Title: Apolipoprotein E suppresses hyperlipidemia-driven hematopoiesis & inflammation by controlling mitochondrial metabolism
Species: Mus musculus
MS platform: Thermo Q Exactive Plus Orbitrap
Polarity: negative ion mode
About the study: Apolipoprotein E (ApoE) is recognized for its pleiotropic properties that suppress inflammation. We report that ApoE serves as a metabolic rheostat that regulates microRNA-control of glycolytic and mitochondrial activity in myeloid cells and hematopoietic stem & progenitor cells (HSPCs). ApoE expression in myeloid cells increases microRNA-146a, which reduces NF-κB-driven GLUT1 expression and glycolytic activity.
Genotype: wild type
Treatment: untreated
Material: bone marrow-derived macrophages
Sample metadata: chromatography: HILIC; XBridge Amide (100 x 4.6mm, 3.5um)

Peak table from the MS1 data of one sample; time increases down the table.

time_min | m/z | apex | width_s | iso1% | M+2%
7.48 | 423.1242 | 1.3e5 | 8 | - | -
7.48 | 202.0458 | 6.0e4 | 17 | - | -
7.56 | 74.9404 | 9.3e5 | 19 | - | -
7.56 | 128.0281 | 4.5e4 | 32 | - | -
7.59 | 499.6568 | 1.5e5 | 41 | - | -
7.59 | 693.3404 | 9.7e4 | 38 | - | -
7.59 | 358.9807 | 7.1e4 | 41 | - | -
7.59 | 552.6591 | 6.6e4 | 36 | - | -
7.59 | 429.6520 | 5.4e4 | 25 | - | -
7.59 | 381.4879 | 5.3e4 | 39 | - | -
7.59 | 839.0125 | 5.3e4 | 32 | 119 | -
7.59 | 730.0073 | 5.2e4 | 43 | - | -
7.62 | 142.9731 | 1.0e6 | 36 | - | -
7.62 | 195.9764 | 8.5e5 | 45 | - | -
7.62 | 92.0347 | 5.4e5 | 24 | - | -
7.62 | 197.9735 | 4.1e5 | 43 | - | -
7.62 | 329.4834 | 2.6e5 | 41 | - | -
7.62 | 330.4818 | 2.4e5 | 41 | - | -
7.62 | 328.4849 | 2.2e5 | 39 | - | -
7.62 | 498.3254 | 2.0e5 | 19 | - | -
7.62 | 327.4865 | 1.3e5 | 19 | - | -
7.62 | 303.9802 | 1.2e5 | 43 | - | -
7.62 | 246.9826 | 1.0e5 | 39 | - | -
7.62 | 407.9894 | 1.0e5 | 19 | - | -
7.62 | 117.0558 | 1.0e5 | 14 | - | -
7.62 | 488.4927 | 8.5e4 | 34 | - | -
7.62 | 353.9879 | 7.5e4 | 17 | - | -
7.62 | 489.4915 | 7.4e4 | 39 | - | -
7.62 | 517.3241 | 6.0e4 | 39 | - | -
7.62 | 89.0348 | 4.6e4 | 9 | - | -
7.65 | 87.9730 | 9.5e5 | 48 | - | -
7.65 | 89.9699 | 6.4e5 | 48 | - | -
7.65 | 144.9702 | 3.4e5 | 46 | - | -
7.65 | 123.9495 | 2.4e5 | 45 | - | -
7.65 | 695.3381 | 1.5e5 | 38 | - | -
7.65 | 384.4833 | 8.0e4 | 29 | - | -
7.65 | 411.9838 | 7.5e4 | 36 | - | -
7.65 | 437.4865 | 6.3e4 | 17 | - | -
7.65 | 641.0007 | 6.0e4 | 38 | - | -
7.65 | 481.3228 | 5.3e4 | 15 | - | -
7.65 | 97.9650 | 5.2e4 | 19 | - | -
7.65 | 660.0004 | 4.8e4 | 34 | - | -
7.65 | 839.5104 | 4.2e4 | 10 | - | -
7.67 | 458.1068 | 2.2e5 | 8 | 22 | -
7.67 | 301.9831 | 1.4e5 | 39 | - | -
7.67 | 464.9871 | 1.1e5 | 38 | - | -
7.67 | 836.0180 | 1.1e5 | 38 | 82 | -
7.67 | 838.6805 | 9.3e4 | 14 | - | -
7.67 | 696.6688 | 8.8e4 | 19 | - | -
7.67 | 383.4852 | 8.6e4 | 38 | - | -
7.67 | 836.6838 | 8.2e4 | 32 | 109 | -
7.67 | 551.9934 | 7.6e4 | 27 | - | -
7.67 | 496.3283 | 7.0e4 | 15 | - | -
7.67 | 445.9879 | 5.7e4 | 15 | - | -
7.67 | 444.6566 | 5.7e4 | 17 | - | -
7.67 | 837.5166 | 5.7e4 | 10 | - | -
7.67 | 766.0106 | 5.7e4 | 17 | - | -
7.67 | 434.4914 | 5.1e4 | 38 | - | -
7.67 | 801.3451 | 4.9e4 | 24 | - | -
7.67 | 836.5170 | 4.8e4 | 15 | - | -
7.67 | 479.9921 | 4.6e4 | 19 | - | -
7.67 | 678.3357 | 4.4e4 | 34 | - | -
7.67 | 515.3267 | 4.2e4 | 39 | - | -
7.70 | 133.0144 | 4.4e5 | 30 | - | -
7.70 | 125.9466 | 2.1e5 | 45 | - | -
7.70 | 497.6596 | 1.5e5 | 37 | - | -
7.70 | 500.9880 | 7.8e4 | 29 | - | -
7.70 | 783.6780 | 6.4e4 | 27 | - | -
7.70 | 117.0151 | 5.8e4 | 31 | - | -
7.70 | 677.0050 | 5.7e4 | 19 | - | -
7.70 | 659.3339 | 5.4e4 | 41 | - | -
7.70 | 640.3351 | 4.9e4 | 24 | - | -
7.70 | 481.9893 | 4.8e4 | 36 | - | -
7.70 | 784.3431 | 4.7e4 | 38 | - | -
7.70 | 70.9482 | 4.3e4 | 12 | - | -
7.70 | 305.9771 | 4.2e4 | 36 | - | -
7.73 | 696.0036 | 1.5e5 | 41 | - | -
7.73 | 500.3226 | 1.4e5 | 19 | - | -
7.73 | 516.6585 | 7.5e4 | 15 | - | -
7.73 | 408.9879 | 7.2e4 | 17 | 57 | -
7.73 | 838.5142 | 7.2e4 | 24 | - | -
7.73 | 642.3324 | 5.5e4 | 27 | - | -
7.73 | 428.9858 | 4.6e4 | 38 | - | -
7.73 | 677.6697 | 4.5e4 | 38 | - | -
7.76 | 356.9836 | 2.0e5 | 41 | - | -
7.76 | 498.9908 | 1.8e5 | 19 | - | -
7.76 | 355.9851 | 1.8e5 | 41 | - | -
7.76 | 354.9866 | 1.7e5 | 41 | - | -
7.76 | 462.9899 | 1.7e5 | 41 | - | -
7.76 | 838.0149 | 1.6e5 | 39 | - | -
7.76 | 694.0067 | 1.5e5 | 19 | - | -
7.76 | 409.9874 | 1.5e5 | 19 | - | -
7.76 | 248.9796 | 1.5e5 | 41 | - | -
7.76 | 357.9821 | 1.1e5 | 19 | - | -
7.76 | 515.9928 | 1.1e5 | 38 | - | -
7.76 | 460.9929 | 1.0e5 | 41 | - | -
7.76 | 517.9903 | 9.1e4 | 32 | - | -
7.76 | 463.9886 | 8.7e4 | 41 | - | -
7.76 | 697.3351 | 8.6e4 | 38 | - | -
7.76 | 840.0113 | 7.6e4 | 29 | 37 | -
7.76 | 410.9853 | 7.4e4 | 34 | - | -
7.76 | 436.4884 | 6.7e4 | 39 | - | -
7.76 | 658.0032 | 6.0e4 | 31 | - | -
7.76 | 127.9437 | 5.9e4 | 45 | - | -
7.76 | 435.4895 | 5.9e4 | 39 | - | -
7.76 | 658.6687 | 5.4e4 | 15 | - | -
7.76 | 553.9927 | 5.1e4 | 14 | - | -
7.76 | 676.3381 | 4.5e4 | 39 | - | -
7.76 | 698.0005 | 4.3e4 | 45 | - | -
7.79 | 142.9731 | 1.1e6 | 8 | - | -
7.79 | 193.9794 | 6.8e5 | 45 | - | -
7.79 | 106.9228 | 1.7e5 | 45 | - | -
7.79 | 108.9199 | 1.5e5 | 46 | - | -
7.79 | 694.6726 | 1.4e5 | 39 | - | -
7.79 | 331.4805 | 1.4e5 | 41 | - | -
7.79 | 496.9940 | 1.2e5 | 19 | - | -
7.79 | 461.9916 | 1.1e5 | 19 | - | -
7.79 | 63.9926 | 1.1e5 | 44 | - | -
7.79 | 250.9765 | 1.0e5 | 41 | - | -
7.79 | 199.9705 | 9.7e4 | 39 | - | -
7.79 | 91.9670 | 9.4e4 | 48 | - | -
7.79 | 426.9884 | 8.5e4 | 19 | - | -
7.79 | 382.4868 | 8.1e4 | 38 | - | -
7.79 | 427.6546 | 7.8e4 | 38 | - | -
7.79 | 332.4790 | 6.7e4 | 17 | - | -
7.79 | 491.4886 | 6.4e4 | 36 | - | -
7.79 | 171.0414 | 5.8e4 | 19 | - | -
7.79 | 71.0084 | 5.5e4 | 19 | - | -
7.79 | 783.0121 | 5.4e4 | 27 | - | -
7.82 | 128.0433 | 4.5e4 | 17 | - | -
7.84 | 198.9546 | 9.8e5 | 7 | - | -
7.84 | 312.9088 | 4.7e5 | 7 | - | -
7.84 | 166.0093 | 4.6e5 | 35 | - | -
7.84 | 254.9389 | 4.6e5 | 8 | - | -
7.84 | 172.9583 | 3.6e5 | 7 | - | -
7.84 | 332.9163 | 3.1e5 | 10 | - | -
7.84 | 234.9312 | 3.1e5 | 7 | - | -
7.84 | 369.0691 | 2.9e5 | 8 | - | -
7.84 | 173.9682 | 2.6e5 | 13 | - | -
7.84 | 124.9917 | 2.6e5 | 7 | - | -
7.84 | 276.9320 | 2.4e5 | 5 | - | -
7.84 | 319.2416 | 2.4e5 | 19 | - | -
7.84 | 128.0405 | 2.3e5 | 55 | - | -
7.84 | 329.9232 | 1.9e5 | 5 | - | -
7.84 | 333.0919 | 1.8e5 | 5 | - | -
7.84 | 167.9894 | 1.8e5 | 7 | - | -
7.84 | 128.0395 | 1.4e5 | 65 | - | -
7.84 | 129.0326 | 1.2e5 | 30 | - | -
7.84 | 135.9027 | 9.8e4 | 5 | - | -
7.87 | 112.9857 | 1.1e6 | 74 | - | -
7.87 | 174.9646 | 9.5e5 | 12 | 18 | 42
7.87 | 128.8924 | 9.0e5 | 10 | - | -
7.87 | 215.0676 | 8.8e5 | 7 | - | -
7.87 | 330.9195 | 8.3e5 | 10 | - | -
7.87 | 132.0127 | 8.3e5 | 10 | - | -
7.87 | 257.1398 | 7.7e5 | 8 | 25 | -
7.87 | 276.9784 | 6.8e5 | 8 | - | -
7.87 | 211.0090 | 6.0e5 | 7 | - | -
7.87 | 73.0297 | 5.9e5 | 82 | - | -
7.87 | 115.0038 | 5.8e5 | 40 | - | -
7.87 | 164.0356 | 5.7e5 | 7 | - | -
7.87 | 137.9868 | 5.7e5 | 7 | - | -
7.87 | 173.0458 | 5.5e5 | 8 | - | -
7.87 | 129.0923 | 5.4e5 | 7 | - | -
7.87 | 209.9345 | 5.3e5 | 8 | - | -
7.87 | 191.0928 | 4.9e5 | 10 | - | -
7.87 | 250.9820 | 4.8e5 | 8 | - | -
7.87 | 271.1188 | 3.8e5 | 8 | - | -
7.87 | 243.1240 | 3.7e5 | 8 | - | -
7.87 | 251.9456 | 3.2e5 | 8 | - | -
7.87 | 211.0980 | 3.0e5 | 8 | - | -
7.87 | 175.0980 | 2.4e5 | 10 | - | -
7.87 | 278.9752 | 2.4e5 | 7 | - | -
7.87 | 231.1239 | 2.3e5 | 7 | - | -
7.87 | 197.0588 | 2.2e5 | 8 | - | -
7.87 | 188.0931 | 2.0e5 | 17 | - | -
7.87 | 159.9471 | 1.9e5 | 8 | - | -
7.87 | 275.9820 | 1.9e5 | 8 | - | -
7.87 | 211.9311 | 1.9e5 | 22 | - | -
7.87 | 152.0122 | 1.8e5 | 27 | - | -
7.87 | 138.8604 | 1.7e5 | 42 | - | -
7.87 | 159.1028 | 1.7e5 | 68 | - | -
7.87 | 171.0779 | 1.7e5 | 8 | - | -
7.87 | 229.0485 | 1.7e5 | 5 | - | -
7.87 | 233.1033 | 1.7e5 | 17 | - | -
7.87 | 192.0669 | 1.7e5 | 29 | - | -
7.87 | 112.9994 | 1.5e5 | 23 | - | -
7.90 | 270.9757 | 1.1e6 | 7 | - | -
7.90 | 187.0612 | 9.9e5 | 10 | - | -
7.90 | 189.0771 | 9.4e5 | 13 | - | -
7.90 | 130.8894 | 9.4e5 | 10 | - | -
7.90 | 177.0407 | 9.3e5 | 13 | - | -
7.90 | 166.8358 | 9.2e5 | 8 | - | -
7.90 | 185.0459 | 9.1e5 | 7 | - | -
7.90 | 288.9863 | 8.8e5 | 7 | - | -
7.90 | 203.0928 | 8.6e5 | 7 | - | -
7.90 | 259.1189 | 8.5e5 | 20 | - | -
7.90 | 217.0720 | 7.7e5 | 8 | - | -
7.90 | 273.1346 | 7.2e5 | 7 | - | -
7.90 | 245.1033 | 7.1e5 | 7 | - | -
